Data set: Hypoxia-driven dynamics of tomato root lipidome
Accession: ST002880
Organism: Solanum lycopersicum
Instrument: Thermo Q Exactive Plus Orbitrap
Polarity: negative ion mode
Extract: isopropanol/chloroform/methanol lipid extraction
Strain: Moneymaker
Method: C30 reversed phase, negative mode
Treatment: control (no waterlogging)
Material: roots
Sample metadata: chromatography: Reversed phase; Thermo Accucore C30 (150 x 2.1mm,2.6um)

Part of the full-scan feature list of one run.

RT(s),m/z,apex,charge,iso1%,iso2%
642,212.9103,3.1e5,-,-,-
642,156.9799,2.4e5,-,-,-
642,100.9245,1.7e5,1,8,-
642,113.0226,1.6e5,-,-,-
642,112.9800,1.4e5,-,-,-
643,112.9459,1.1e5,-,-,-
645,756.4822,2.0e5,-,-,-
645,145.0494,1.5e5,-,-,-
645,782.4984,6.4e4,-,-,-
646,757.4850,1.1e5,1,27,-
647,112.9444,8.9e4,-,-,-
647,257.9085,5.8e4,-,-,-
648,100.9245,1.5e5,-,-,-
649,740.5273,6.8e4,1,46,-
650,819.5021,1.7e5,1,41,13
650,113.0238,9.8e4,-,-,-
651,710.4764,7.7e4,1,41,-
652,812.5454,1.2e5,1,59,15
653,113.0228,1.3e5,-,-,-
654,791.5314,1.0e5,1,47,17
655,369.3374,1.9e5,1,24,-
656,885.4220,6.0e4,-,-,-
657,698.4769,2.6e5,1,43,11
661,112.9460,7.8e4,-,-,-
662,100.9245,1.7e5,-,-,-
662,113.0235,9.2e4,-,-,-
663,156.9799,4.2e5,-,-,-
663,774.5292,2.4e5,-,-,-
663,133.9223,2.2e5,-,-,-
663,731.4872,1.3e5,1,52,13
664,769.5025,2.5e5,1,46,15
665,710.4771,6.5e4,1,46,-
665,829.5117,6.0e4,-,-,-
666,117.9177,1.9e5,-,-,-
666,766.5027,1.8e5,1,47,16
667,740.4879,6.0e4,1,42,-
667,117.9177,2.2e5,-,-,-
668,100.9245,2.6e5,-,-,-
668,112.9800,1.1e5,-,-,-
668,226.9781,9.7e4,-,-,-
669,838.5606,3.0e5,1,49,14
670,133.9223,3.1e5,-,-,-
670,112.9804,1.0e5,-,-,-
670,160.9782,1.3e5,-,-,-
670,293.1759,7.1e4,-,-,-
671,159.9778,3.1e5,-,-,-
671,114.9327,2.2e5,-,-,-
671,158.9812,7.6e4,-,-,-
671,112.9465,7.1e4,-,-,-
671,159.0383,5.7e4,-,-,-
671,113.0227,1.5e5,-,-,-
672,780.5187,8.0e4,1,55,-
673,870.5261,9.6e4,1,59,-
673,858.4676,6.5e4,-,-,-
674,748.5140,2.2e5,1,47,-
676,160.9728,3.0e5,-,-,-
677,117.9177,2.3e5,-,-,-
677,113.9248,4.0e5,-,-,-
677,112.9463,9.7e4,-,-,-
677,113.0239,8.9e4,-,-,-
677,134.9206,8.8e4,-,-,-
678,115.9602,6.2e4,-,-,-
679,100.9245,2.7e5,-,-,-
679,112.9800,1.3e5,-,-,-
679,112.9808,9.7e4,-,-,-
680,113.0226,1.5e5,-,-,-
680,686.4769,3.2e5,1,42,-
680,724.4926,1.9e5,1,46,12
680,112.9874,1.1e5,-,-,-
681,101.9227,7.8e4,-,-,-
682,142.9278,4.6e5,-,-,-
682,131.9144,2.6e5,-,-,-
682,130.9277,1.8e5,-,-,-
682,219.8782,1.0e5,-,-,-
682,216.8791,1.0e5,-,-,-
682,160.9173,1.0e5,-,-,-
682,818.5181,9.9e4,-,-,-
682,162.8924,7.0e4,-,-,-
682,682.4877,6.8e4,1,45,-
682,156.8937,6.4e4,-,-,-
682,206.9721,6.0e4,-,-,-
682,218.8774,5.9e4,-,-,-
682,145.9301,4.5e5,-,-,-
682,258.9007,3.4e5,-,-,-
682,133.9223,3.4e5,-,-,-
682,114.9327,2.7e5,-,-,-
682,303.8985,2.2e5,1,24,-
682,101.9323,2.2e5,-,-,-
682,134.8934,2.0e5,-,-,-
682,222.8777,1.8e5,-,-,-
682,257.9085,1.6e5,-,-,-
682,200.8582,1.4e5,-,-,-
682,101.9400,1.4e5,-,-,-
682,220.8770,1.3e5,-,-,-
682,190.9204,1.3e5,-,-,-
682,213.9101,9.6e4,-,-,-
682,259.9006,8.7e4,-,-,-
682,224.8798,8.3e4,-,-,-
682,118.9351,8.0e4,-,-,-
682,180.9725,6.4e4,-,-,-
682,119.9230,6.2e4,-,-,-
682,210.9159,5.8e4,-,-,-
682,136.8904,5.8e4,-,-,-
683,113.9248,4.5e5,-,-,-
683,173.9253,2.8e5,-,-,-
683,199.8504,1.5e5,-,-,-
683,158.9898,1.1e5,-,-,-
683,221.8783,8.4e4,-,-,-
683,187.9258,6.9e4,-,-,-
683,102.9305,6.5e4,-,-,-
683,160.9344,6.5e4,-,-,-
683,341.8573,6.2e4,-,-,-
683,171.9460,6.0e4,-,-,-
684,770.4980,1.3e5,-,-,-
684,342.8550,7.4e4,-,-,-
685,750.5076,1.2e5,1,50,17
686,796.5135,2.7e5,1,54,17
687,112.9808,9.1e4,-,-,-
687,113.0242,6.0e4,-,-,-
687,190.9276,6.4e4,-,-,-
688,142.9278,1.5e5,-,-,-
688,112.9461,8.6e4,-,-,-
688,248.9603,7.0e4,-,-,-
690,146.9224,1.4e5,-,-,-
692,693.4741,7.0e4,1,52,-
694,817.5141,2.1e5,-,-,-
694,705.4719,9.0e4,1,48,12
695,100.9322,4.1e5,-,-,-
696,116.9195,2.3e5,-,-,-
696,889.5298,9.3e4,1,57,-
697,100.9321,3.4e5,-,-,-
698,112.9809,5.7e4,-,-,-
701,790.5513,9.6e4,-,-,-
703,757.5029,4.7e5,-,-,-
705,100.9321,3.9e5,-,-,-
705,116.9195,2.2e5,-,-,-
705,889.5302,8.3e4,1,56,15
707,742.5480,4.4e5,1,40,12
707,985.6107,3.7e5,1,56,21
707,935.5198,5.7e4,-,-,-
708,952.2352,1.2e5,1,92,-
709,959.5951,3.7e5,1,56,18
709,856.5252,7.6e4,-,-,-
709,719.4876,6.6e4,1,42,18
710,142.9278,1.2e5,-,-,-
711,112.9451,1.0e5,-,-,-
711,112.9801,8.6e4,-,-,-
712,112.9462,8.3e4,-,-,-
712,669.4505,4.3e5,1,40,-
712,116.9195,3.7e5,-,-,-
712,112.9874,6.2e4,-,-,-
713,113.9875,3.1e5,-,-,-
713,741.4717,1.4e5,1,40,10
713,112.9883,8.0e4,-,-,-
713,112.9809,7.7e4,-,-,-
713,772.5167,6.0e4,1,51,15
713,226.9781,6.8e4,-,-,-
714,784.5137,4.3e5,1,54,13
714,100.9245,9.2e4,-,-,-
714,715.4561,7.6e4,-,-,-
715,101.9323,8.7e4,-,-,-
715,886.5357,3.1e5,1,63,22
715,814.5617,5.7e4,1,57,-
716,767.5315,1.4e5,1,50,15
716,758.4980,4.4e5,1,43,13
716,840.5455,2.6e5,1,49,15
716,113.0225,1.0e5,-,-,-
717,116.9195,3.8e5,-,-,-
717,145.9225,3.4e5,-,-,-
717,859.5343,2.4e5,1,46,14
717,113.9249,1.6e5,-,-,-
717,726.5505,7.7e4,-,-,-
717,146.9223,1.3e5,-,-,-
721,116.9195,3.6e5,-,-,-
723,112.9808,6.2e4,-,-,-
723,951.2346,1.9e5,1,90,72
727,146.9225,1.4e5,-,-,-
728,116.9195,2.9e5,-,-,-
728,134.8934,2.5e5,-,-,-
729,136.8904,7.5e4,-,-,-
729,838.4338,5.9e4,-,-,-
730,828.5630,3.9e5,-,-,-
730,561.5232,6.7e4,1,39,-
733,707.4868,1.1e5,-,-,-
733,831.5301,7.7e4,1,47,19
734,845.4278,1.4e5,1,43,16
735,112.9800,6.1e4,-,-,-
735,116.9195,3.2e5,-,-,-
735,113.9875,2.1e5,-,-,-
736,146.9224,1.2e5,-,-,-
737,117.9350,2.2e5,-,-,-
737,742.5028,1.9e5,1,45,15
737,598.5055,1.5e5,1,42,9
738,113.9248,1.6e5,-,-,-
738,666.4929,1.4e5,1,40,-
738,100.9245,1.1e5,-,-,-
738,595.4215,7.7e4,1,41,10
739,405.3374,1.1e5,-,-,-
739,112.9452,1.0e5,-,-,-
739,112.9800,8.8e4,-,-,-
739,158.9897,6.7e4,-,-,-
741,116.9195,4.0e5,-,-,-
741,113.9875,3.7e5,-,-,-
741,112.9802,1.2e5,-,-,-
741,101.9400,5.9e4,-,-,-
741,117.9350,2.4e5,-,-,-
741,664.4775,1.8e5,1,38,-
741,710.4666,1.3e5,1,61,-
741,112.9804,1.0e5,-,-,-
742,113.0225,1.4e5,-,-,-
742,596.4898,1.2e5,1,40,-
742,146.9222,1.2e5,-,-,-
743,756.5191,8.6e4,1,51,13
744,116.9195,3.8e5,-,-,-
744,146.9223,1.2e5,-,-,-
746,113.9875,3.4e5,-,-,-
746,816.5671,2.4e5,1,24,5
746,835.5585,6.3e4,1,64,-
748,113.0230,1.3e5,-,-,-
749,824.5485,6.2e4,1,49,-
750,973.6105,2.3e5,1,52,26
750,142.9278,2.1e5,-,-,-
750,707.4871,1.1e5,1,42,-
751,859.5344,2.2e5,1,53,-
751,756.5631,9.8e4,1,52,20
751,231.9313,2.0e5,-,-,-
752,100.9245,1.6e5,-,-,-
753,112.9799,1.5e5,-,-,-
754,776.5451,1.4e5,1,49,13
754,112.9895,7.4e4,-,-,-
754,112.9445,1.5e5,-,-,-
754,798.5289,1.1e5,1,53,-
755,114.9884,1.2e5,-,-,-
755,101.9227,6.6e4,-,-,-
755,226.9780,3.7e5,1,6,-
755,112.9883,1.6e5,-,-,-
755,112.9460,1.5e5,-,-,-
755,112.9874,1.4e5,-,-,-
755,303.8984,8.7e4,1,28,-
755,117.9237,5.9e4,-,-,-
755,218.8774,5.8e4,-,-,-
756,118.9228,2.8e5,-,-,-
756,173.9253,1.7e5,-,-,-
756,114.9327,1.6e5,-,-,-
756,257.9084,7.4e4,-,-,-
757,781.5476,6.3e4,1,42,-
757,786.5736,8.8e4,1,45,-
758,142.9278,3.2e5,-,-,-
758,100.9245,2.4e5,-,-,-
758,134.9205,6.7e4,-,-,-
758,213.9101,6.5e4,-,-,-
759,117.9273,4.1e5,1,9,5
759,773.5165,2.2e5,-,-,-
759,101.9323,1.6e5,-,-,-
759,683.4659,1.6e5,1,43,12
759,739.5405,1.3e5,-,-,-
759,764.5231,1.1e5,1,44,-
759,200.8581,9.2e4,-,-,-
759,219.8781,9.2e4,-,-,-
759,160.9173,7.6e4,-,-,-
760,156.9799,3.4e5,1,4,29
760,190.9203,9.1e4,1,22,-
760,145.9255,7.2e4,-,-,-
761,772.5135,4.8e5,-,-,-
761,133.9223,2.4e5,-,-,-
761,131.9144,2.0e5,-,-,-
761,145.0495,1.6e5,-,-,-
761,130.9277,1.2e5,-,-,-
761,774.5194,6.1e4,-,-,-
761,117.9350,4.4e5,-,-,-
761,113.9248,3.3e5,-,-,-
761,145.9300,2.8e5,-,-,-
761,258.9007,2.2e5,-,-,-
761,117.9177,2.0e5,-,-,-
761,100.9245,1.9e5,-,-,-
761,113.0232,1.6e5,-,-,-
761,101.9400,1.1e5,-,-,-
762,142.9278,2.8e5,-,-,-
762,112.9803,1.6e5,-,-,-
762,793.5143,1.5e5,1,51,17
762,118.9255,9.9e4,-,-,-
762,224.8798,5.8e4,-,-,-
762,752.5237,4.1e5,1,42,12
762,784.5136,2.0e5,1,50,-
762,222.8777,1.5e5,-,-,-
762,112.9803,1.3e5,-,-,-
762,129.0544,7.3e4,-,-,-
764,112.9801,1.4e5,-,-,-
765,248.9602,1.3e5,-,-,-
765,112.9806,9.9e4,-,-,-
765,113.0219,8.4e4,-,-,-
766,113.9875,3.2e5,-,-,-
768,113.0234,1.0e5,-,-,-
769,100.9321,4.3e5,-,-,-
769,112.9445,6.8e4,-,-,-
770,112.9803,6.8e4,-,-,-
770,951.4902,6.1e4,1,58,26
772,112.9807,5.8e4,-,-,-
774,116.9195,2.1e5,-,-,-
775,764.5458,1.2e5,-,-,-
779,802.6396,5.7e4,-,-,-
782,891.5450,8.9e4,1,47,14
782,113.0235,6.0e4,-,-,-
784,688.4916,1.4e5,-,-,-
784,116.9195,1.7e5,-,-,-
784,113.0228,7.9e4,-,-,-
784,797.5422,6.6e4,1,53,-
788,100.9321,4.3e5,-,-,-
791,790.5609,1.6e5,1,49,16
792,146.9224,1.4e5,-,-,-
792,397.3687,1.0e5,1,28,-
793,835.5346,4.6e5,1,44,15
793,672.4694,4.1e5,1,25,4
793,116.9197,2.7e5,-,-,-
793,592.5288,1.6e5,1,46,8
793,642.5200,1.5e5,-,-,-
793,565.5098,9.4e4,1,32,34
793,529.5311,8.8e4,1,45,-
794,574.5324,4.9e5,-,-,-
795,987.6263,1.6e5,1,57,20
795,147.9200,7.8e4,-,-,-
795,717.4716,2.0e5,1,42,13
795,145.0494,1.6e5,-,-,-
795,100.9245,9.6e4,-,-,-
795,226.9781,9.6e4,-,-,-
795,600.5211,6.6e4,1,37,-
796,117.9350,2.2e5,-,-,-
797,113.0228,1.5e5,-,-,-
797,812.5450,7.2e4,1,51,24
797,786.5733,6.6e4,1,43,-
797,116.9195,3.6e5,-,-,-
797,145.9301,1.2e5,-,-,-
800,112.9449,8.0e4,-,-,-
800,580.4946,8.9e4,1,39,-
801,116.9196,2.9e5,-,-,-
802,156.9799,1.8e5,-,-,-
805,807.5301,7.7e4,1,48,12
805,145.9224,2.6e5,-,-,-
805,117.9350,1.8e5,-,-,-
805,863.4375,7.1e4,-,-,-
806,797.6045,4.9e5,1,45,13
806,116.9195,2.9e5,-,-,-
806,112.9803,7.8e4,-,-,-
807,134.8934,1.0e5,-,-,-
810,854.5925,8.5e4,1,54,-
811,814.4339,8.7e4,1,55,19
811,781.5735,7.4e4,1,39,-
815,112.9800,6.6e4,-,-,-
816,116.9197,2.2e5,-,-,-
816,112.9463,5.7e4,-,-,-
817,112.9449,8.8e4,-,-,-
818,112.9799,8.7e4,-,-,-
819,742.5304,1.5e5,1,23,-
819,112.9458,9.4e4,-,-,-
820,747.5186,3.1e5,1,46,13
820,116.9195,2.4e5,-,-,-
820,113.0229,1.1e5,-,-,-
820,112.9802,1.0e5,-,-,-
823,146.9225,1.4e5,-,-,-
823,773.5342,1.3e5,1,55,16
825,113.9875,3.0e5,-,-,-
825,113.0229,1.1e5,-,-,-
826,976.6297,1.3e5,-,-,-
827,828.5764,3.9e5,1,47,13
827,861.5501,3.3e5,1,48,13
827,117.9350,1.9e5,-,-,-
828,975.6263,2.1e5,-,-,-
828,248.9603,1.7e5,1,7,-
828,112.9803,9.6e4,-,-,-
829,100.9245,8.0e4,-,-,-
829,116.9195,3.6e5,-,-,-
829,800.5452,2.1e5,1,53,-
831,113.9249,1.6e5,-,-,-
831,987.6265,7.6e4,1,60,25
831,130.9277,6.8e4,-,-,-
832,131.9144,1.2e5,-,-,-
833,113.0226,1.5e5,-,-,-
834,117.9350,3.1e5,-,-,-
834,112.9451,1.2e5,-,-,-
835,112.9807,1.1e5,-,-,-
835,849.5500,2.0e5,1,50,-
835,341.8574,6.0e4,-,-,-
835,112.9802,1.2e5,-,-,-
836,112.9459,1.4e5,-,-,-
837,116.9195,4.7e5,-,-,-
837,113.9875,4.6e5,-,-,-
837,113.0223,1.3e5,-,-,-
838,443.3532,2.2e5,1,35,8
838,708.5460,1.1e5,-,-,-
840,837.5736,7.6e4,1,71,-
841,786.5294,3.8e5,1,48,13
841,113.0239,1.3e5,-,-,-
841,113.9875,5.0e5,-,-,-
841,156.9800,2.7e5,-,-,-
841,766.5396,2.5e5,1,47,12
841,100.9245,1.6e5,1,10,-
842,117.9350,4.0e5,-,-,-
842,226.9781,3.2e5,1,5,-
842,685.4816,2.6e5,1,40,-
842,113.9249,2.5e5,-,-,-
